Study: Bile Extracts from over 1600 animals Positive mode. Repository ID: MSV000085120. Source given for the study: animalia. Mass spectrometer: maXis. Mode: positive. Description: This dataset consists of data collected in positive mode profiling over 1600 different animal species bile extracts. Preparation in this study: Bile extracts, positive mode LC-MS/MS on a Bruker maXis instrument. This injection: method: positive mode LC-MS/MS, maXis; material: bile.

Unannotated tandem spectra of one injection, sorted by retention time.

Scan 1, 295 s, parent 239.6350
│ peak_mz │ Abund │
│ 105.0749 │ 112 │
│ 108.0149 │ 209 │
│ 109.1050 │ 123 │
│ 119.0882 │ 136 │
│ 126.0245 │ 1000 │
│ 133.1023 │ 458 │
│ 143.0862 │ 212 │
│ 149.0971 │ 122 │
│ 161.0968 │ 176 │
│ 173.0972 │ 137 │
│ 173.1317 │ 123 │
│ 175.1147 │ 212 │
│ 183.1189 │ 157 │
│ 189.1592 │ 153 │

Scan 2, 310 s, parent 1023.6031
│ peak_mz │ Abund │
│ 126.0241 │ 36 │
│ 161.1348 │ 25 │
│ 199.1485 │ 31 │
│ 319.2392 │ 23 │
│ 337.2505 │ 104 │
│ 338.2543 │ 22 │
│ 382.2005 │ 50 │
│ 460.2496 │ 84 │
│ 461.2568 │ 30 │
│ 462.2647 │ 1000 │
│ 463.2691 │ 310 │
│ 464.2672 │ 91 │
│ 465.2737 │ 24 │

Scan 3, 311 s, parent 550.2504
│ peak_mz │ Abund │
│ 148.0028 │ 213 │
│ 484.2447 │ 86 │
│ 500.2124 │ 137 │
│ 501.2229 │ 61 │
│ 518.1175 │ 53 │
│ 518.2216 │ 387 │
│ 519.2183 │ 116 │
│ 520.2198 │ 58 │
│ 536.2317 │ 1000 │
│ 537.2365 │ 318 │
│ 538.2297 │ 126 │
│ 539.2458 │ 43 │
│ 547.2784 │ 47 │
│ 550.2549 │ 305 │

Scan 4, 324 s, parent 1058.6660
│ peak_mz │ Abund │
│ 383.3267 │ 44 │
│ 441.3320 │ 339 │
│ 442.3322 │ 99 │
│ 459.3433 │ 90 │
│ 460.3474 │ 26 │
│ 481.2997 │ 27 │
│ 504.3116 │ 32 │
│ 506.3281 │ 1000 │
│ 507.3313 │ 345 │
│ 508.3306 │ 100 │
│ 509.3283 │ 20 │
│ 524.3381 │ 90 │
│ 525.3432 │ 31 │
│ 564.3279 │ 22 │

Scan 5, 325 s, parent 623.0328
│ peak_mz │ Abund │
│ 289.9402 │ 76 │
│ 331.9552 │ 131 │
│ 351.9593 │ 89 │
│ 393.9697 │ 244 │
│ 395.9624 │ 65 │
│ 413.9767 │ 134 │
│ 415.9716 │ 149 │
│ 455.9881 │ 218 │
│ 475.9937 │ 259 │
│ 477.9876 │ 353 │
│ 540.0059 │ 1000 │
│ 541.0118 │ 141 │
│ 558.0165 │ 354 │
│ 623.0304 │ 920 │

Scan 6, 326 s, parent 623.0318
│ peak_mz │ Abund │
│ 289.9421 │ 83 │
│ 331.9518 │ 116 │
│ 351.9602 │ 88 │
│ 393.9688 │ 224 │
│ 413.9749 │ 135 │
│ 415.9708 │ 114 │
│ 455.9863 │ 188 │
│ 457.9821 │ 82 │
│ 475.9931 │ 248 │
│ 477.9890 │ 342 │
│ 540.0052 │ 948 │
│ 541.0103 │ 145 │
│ 558.0153 │ 310 │
│ 623.0307 │ 1000 │

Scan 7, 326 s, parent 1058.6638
│ peak_mz │ Abund │
│ 383.3275 │ 42 │
│ 441.3319 │ 476 │
│ 442.3364 │ 161 │
│ 443.3398 │ 33 │
│ 459.3429 │ 93 │
│ 460.3488 │ 30 │
│ 481.2972 │ 25 │
│ 504.3179 │ 40 │
│ 506.3273 │ 1000 │
│ 507.3324 │ 309 │
│ 508.3297 │ 93 │
│ 524.3424 │ 99 │
│ 525.3425 │ 26 │
│ 564.3273 │ 24 │

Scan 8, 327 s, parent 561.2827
│ peak_mz │ Abund │
│ 142.9400 │ 1000 │
│ 144.9332 │ 51 │
│ 148.0055 │ 346 │
│ 160.9514 │ 39 │
│ 175.1476 │ 34 │
│ 201.1666 │ 70 │
│ 381.3225 │ 33 │
│ 441.3355 │ 101 │
│ 442.3131 │ 28 │
│ 442.3450 │ 30 │
│ 506.3306 │ 68 │
│ 528.3118 │ 311 │
│ 529.3151 │ 40 │
│ 561.2822 │ 75 │

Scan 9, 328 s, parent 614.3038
│ peak_mz │ Abund │
│ 147.1193 │ 138 │
│ 335.1339 │ 102 │
│ 365.3196 │ 171 │
│ 383.3273 │ 217 │
│ 455.2558 │ 144 │
│ 473.2671 │ 180 │
│ 553.2194 │ 116 │
│ 554.2332 │ 95 │
│ 555.2582 │ 101 │
│ 555.2904 │ 106 │
│ 571.2315 │ 189 │
│ 573.2744 │ 1000 │
│ 574.2789 │ 394 │
│ 591.2914 │ 231 │

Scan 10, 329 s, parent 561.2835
│ peak_mz │ Abund │
│ 142.9056 │ 39 │
│ 142.9399 │ 1000 │
│ 144.9375 │ 70 │
│ 148.0043 │ 240 │
│ 160.9528 │ 71 │
│ 161.1310 │ 32 │
│ 175.1504 │ 32 │
│ 201.1666 │ 35 │
│ 215.1790 │ 37 │
│ 441.3320 │ 64 │
│ 442.3374 │ 38 │
│ 506.3222 │ 38 │
│ 528.3122 │ 182 │
│ 561.2798 │ 83 │

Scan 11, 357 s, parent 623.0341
│ peak_mz │ Abund │
│ 289.9442 │ 77 │
│ 331.9529 │ 98 │
│ 351.9586 │ 104 │
│ 393.9710 │ 246 │
│ 413.9710 │ 163 │
│ 415.9701 │ 129 │
│ 455.9866 │ 255 │
│ 475.9905 │ 230 │
│ 477.9920 │ 424 │
│ 540.0050 │ 1000 │
│ 541.0003 │ 130 │
│ 557.2899 │ 74 │
│ 558.0179 │ 318 │
│ 623.0326 │ 854 │

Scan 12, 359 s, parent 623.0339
│ peak_mz │ Abund │
│ 289.9432 │ 126 │
│ 331.9562 │ 128 │
│ 351.9585 │ 122 │
│ 393.9701 │ 301 │
│ 413.9744 │ 192 │
│ 415.9714 │ 173 │
│ 455.9878 │ 214 │
│ 457.9828 │ 83 │
│ 475.9842 │ 208 │
│ 477.9913 │ 431 │
│ 540.0038 │ 1000 │
│ 541.0026 │ 114 │
│ 558.0146 │ 384 │
│ 623.0327 │ 988 │

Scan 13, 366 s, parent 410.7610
│ peak_mz │ Abund │
│ 109.1048 │ 65 │
│ 124.9959 │ 90 │
│ 171.1173 │ 78 │
│ 181.0249 │ 139 │
│ 184.0757 │ 214 │
│ 215.1696 │ 112 │
│ 216.9781 │ 77 │
│ 317.1765 │ 78 │
│ 343.1949 │ 1000 │
│ 344.1954 │ 279 │
│ 345.1943 │ 98 │
│ 361.1949 │ 468 │
│ 362.2047 │ 183 │
│ 384.2158 │ 81 │

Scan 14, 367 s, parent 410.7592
│ peak_mz │ Abund │
│ 161.1336 │ 70 │
│ 163.0152 │ 228 │
│ 181.0262 │ 68 │
│ 184.0717 │ 99 │
│ 216.9803 │ 62 │
│ 265.2627 │ 57 │
│ 331.2146 │ 82 │
│ 341.1852 │ 85 │
│ 343.1010 │ 65 │
│ 343.1924 │ 1000 │
│ 344.1962 │ 129 │
│ 361.2032 │ 439 │
│ 362.2115 │ 65 │
│ 384.2065 │ 68 │

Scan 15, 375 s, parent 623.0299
│ peak_mz │ Abund │
│ 329.9608 │ 83 │
│ 331.9512 │ 130 │
│ 351.9636 │ 143 │
│ 393.9695 │ 248 │
│ 413.9709 │ 114 │
│ 415.9690 │ 124 │
│ 455.9868 │ 257 │
│ 457.9826 │ 88 │
│ 475.9933 │ 236 │
│ 477.9878 │ 414 │
│ 540.0022 │ 1000 │
│ 541.0106 │ 96 │
│ 558.0126 │ 297 │
│ 623.0298 │ 784 │

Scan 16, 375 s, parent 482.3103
│ peak_mz │ Abund │
│ 109.1040 │ 160 │
│ 111.1185 │ 91 │
│ 126.0206 │ 115 │
│ 175.1509 │ 70 │
│ 201.1581 │ 91 │
│ 208.0632 │ 111 │
│ 215.1747 │ 87 │
│ 231.1839 │ 66 │
│ 255.2075 │ 72 │
│ 262.1062 │ 73 │
│ 310.3107 │ 151 │
│ 339.2859 │ 314 │
│ 341.3014 │ 1000 │
│ 342.3055 │ 132 │

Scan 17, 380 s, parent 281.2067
│ peak_mz │ Abund │
│ 109.1052 │ 27 │
│ 121.0301 │ 80 │
│ 136.9330 │ 27 │
│ 139.1088 │ 34 │
│ 149.0252 │ 1000 │
│ 150.0260 │ 165 │
│ 172.9567 │ 59 │
│ 183.9923 │ 25 │
│ 190.9599 │ 140 │
│ 192.9592 │ 29 │
│ 210.9786 │ 44 │
│ 228.9818 │ 89 │
│ 255.0951 │ 26 │
│ 270.9616 │ 28 │

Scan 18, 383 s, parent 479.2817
│ peak_mz │ Abund │
│ 109.1051 │ 63 │
│ 133.1015 │ 64 │
│ 135.1194 │ 69 │
│ 161.0967 │ 150 │
│ 161.1342 │ 107 │
│ 163.1159 │ 66 │
│ 173.0992 │ 132 │
│ 175.1103 │ 117 │
│ 189.1674 │ 123 │
│ 245.2269 │ 305 │
│ 250.2115 │ 288 │
│ 341.3028 │ 195 │
│ 381.3133 │ 1000 │
│ 382.3188 │ 259 │

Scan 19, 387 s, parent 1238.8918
│ peak_mz │ Abund │
│ 184.0733 │ 225 │
│ 621.4800 │ 80 │
│ 622.4903 │ 31 │
│ 745.4764 │ 187 │
│ 746.4742 │ 58 │
│ 778.5386 │ 66 │
│ 802.5392 │ 29 │
│ 804.5508 │ 1000 │
│ 805.5561 │ 542 │
│ 806.5602 │ 228 │
│ 807.5633 │ 67 │
│ 828.5519 │ 60 │
│ 829.5486 │ 49 │
│ 830.5594 │ 31 │

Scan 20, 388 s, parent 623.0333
│ peak_mz │ Abund │
│ 289.9415 │ 101 │
│ 331.9513 │ 162 │
│ 351.9541 │ 84 │
│ 393.9680 │ 202 │
│ 413.9740 │ 136 │
│ 415.9744 │ 148 │
│ 455.9892 │ 148 │
│ 475.9913 │ 220 │
│ 477.9838 │ 407 │
│ 539.9109 │ 83 │
│ 540.0059 │ 1000 │
│ 541.0109 │ 143 │
│ 558.0167 │ 324 │
│ 623.0306 │ 878 │

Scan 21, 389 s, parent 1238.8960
│ peak_mz │ Abund │
│ 146.9866 │ 52 │
│ 184.0730 │ 207 │
│ 621.4998 │ 65 │
│ 745.4208 │ 55 │
│ 745.4727 │ 128 │
│ 746.4979 │ 71 │
│ 778.5425 │ 102 │
│ 804.3709 │ 48 │
│ 804.5522 │ 1000 │
│ 805.5566 │ 454 │
│ 806.5675 │ 190 │
│ 807.5441 │ 69 │
│ 828.5482 │ 104 │
│ 829.5797 │ 44 │

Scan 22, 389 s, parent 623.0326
│ peak_mz │ Abund │
│ 331.9514 │ 87 │
│ 351.9655 │ 79 │
│ 353.9571 │ 82 │
│ 393.9683 │ 326 │
│ 413.9758 │ 163 │
│ 415.9688 │ 162 │
│ 455.9847 │ 282 │
│ 457.9836 │ 90 │
│ 475.9890 │ 210 │
│ 477.9877 │ 397 │
│ 540.0029 │ 950 │
│ 541.0071 │ 160 │
│ 558.0098 │ 321 │
│ 623.0294 │ 1000 │

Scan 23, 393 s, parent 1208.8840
│ peak_mz │ Abund │
│ 146.9845 │ 36 │
│ 184.0755 │ 171 │
│ 621.4855 │ 90 │
│ 622.4956 │ 40 │
│ 623.4891 │ 24 │
│ 745.4792 │ 209 │
│ 746.3779 │ 24 │
│ 746.4847 │ 98 │
│ 802.5470 │ 47 │
│ 804.5489 │ 1000 │
│ 805.4141 │ 43 │
│ 805.5540 │ 496 │
│ 806.5668 │ 156 │
│ 807.5609 │ 41 │

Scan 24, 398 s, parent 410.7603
│ peak_mz │ Abund │
│ 125.0020 │ 111 │
│ 163.0155 │ 119 │
│ 165.0155 │ 48 │
│ 181.0258 │ 88 │
│ 184.0753 │ 246 │
│ 239.2368 │ 57 │
│ 264.2659 │ 56 │
│ 331.2153 │ 115 │
│ 343.1930 │ 1000 │
│ 344.1919 │ 231 │
│ 345.1977 │ 61 │
│ 361.2022 │ 617 │
│ 362.2033 │ 182 │
│ 384.2241 │ 80 │

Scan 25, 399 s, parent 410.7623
│ peak_mz │ Abund │
│ 125.0022 │ 112 │
│ 163.0202 │ 139 │
│ 181.0306 │ 54 │
│ 184.0431 │ 44 │
│ 184.0736 │ 139 │
│ 185.0850 │ 43 │
│ 264.2635 │ 46 │
│ 331.2134 │ 81 │
│ 341.1761 │ 43 │
│ 343.1948 │ 1000 │
│ 344.1950 │ 207 │
│ 345.1835 │ 40 │
│ 361.2036 │ 417 │
│ 362.2044 │ 144 │

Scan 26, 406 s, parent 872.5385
│ peak_mz │ Abund │
│ 146.9838 │ 554 │
│ 184.0713 │ 135 │
│ 313.2734 │ 142 │
│ 599.5157 │ 109 │
│ 621.4821 │ 781 │
│ 622.4352 │ 134 │
│ 622.4817 │ 374 │
│ 745.4783 │ 678 │
│ 746.4234 │ 109 │
│ 746.4868 │ 219 │
│ 747.4803 │ 123 │
│ 804.5494 │ 1000 │
│ 805.5577 │ 472 │
│ 806.5614 │ 164 │

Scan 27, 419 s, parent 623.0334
│ peak_mz │ Abund │
│ 331.9442 │ 184 │
│ 351.9595 │ 82 │
│ 353.9461 │ 105 │
│ 393.9699 │ 193 │
│ 413.9724 │ 171 │
│ 415.9729 │ 139 │
│ 455.9724 │ 141 │
│ 457.9803 │ 109 │
│ 475.9928 │ 217 │
│ 477.9890 │ 429 │
│ 540.0062 │ 1000 │
│ 541.0122 │ 180 │
│ 558.0150 │ 349 │
│ 623.0342 │ 893 │

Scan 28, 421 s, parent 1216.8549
│ peak_mz │ Abund │
│ 146.9814 │ 38 │
│ 184.0720 │ 48 │
│ 621.4846 │ 105 │
│ 622.4916 │ 40 │
│ 745.3583 │ 24 │
│ 745.4784 │ 224 │
│ 746.4831 │ 75 │
│ 747.4966 │ 23 │
│ 804.5532 │ 1000 │
│ 805.5542 │ 471 │
│ 806.4675 │ 23 │
│ 806.5543 │ 127 │
│ 807.5579 │ 28 │
│ 828.5432 │ 29 │

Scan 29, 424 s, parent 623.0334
│ peak_mz │ Abund │
│ 289.9365 │ 98 │
│ 331.9535 │ 119 │
│ 351.9647 │ 116 │
│ 373.9659 │ 93 │
│ 393.9633 │ 195 │
│ 413.9831 │ 171 │
│ 415.9713 │ 199 │
│ 455.9888 │ 289 │
│ 475.9896 │ 219 │
│ 477.9861 │ 435 │
│ 540.0029 │ 941 │
│ 541.0012 │ 81 │
│ 558.0178 │ 326 │
│ 623.0338 │ 1000 │

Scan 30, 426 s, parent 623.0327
│ peak_mz │ Abund │
│ 331.9503 │ 184 │
│ 351.9591 │ 163 │
│ 393.9651 │ 181 │
│ 413.9789 │ 111 │
│ 415.9747 │ 173 │
│ 455.9879 │ 166 │
│ 457.9846 │ 78 │
│ 475.9891 │ 313 │
│ 477.9891 │ 364 │
│ 540.0046 │ 1000 │
│ 541.0059 │ 113 │
│ 558.0139 │ 277 │
│ 559.0162 │ 72 │
│ 623.0320 │ 654 │
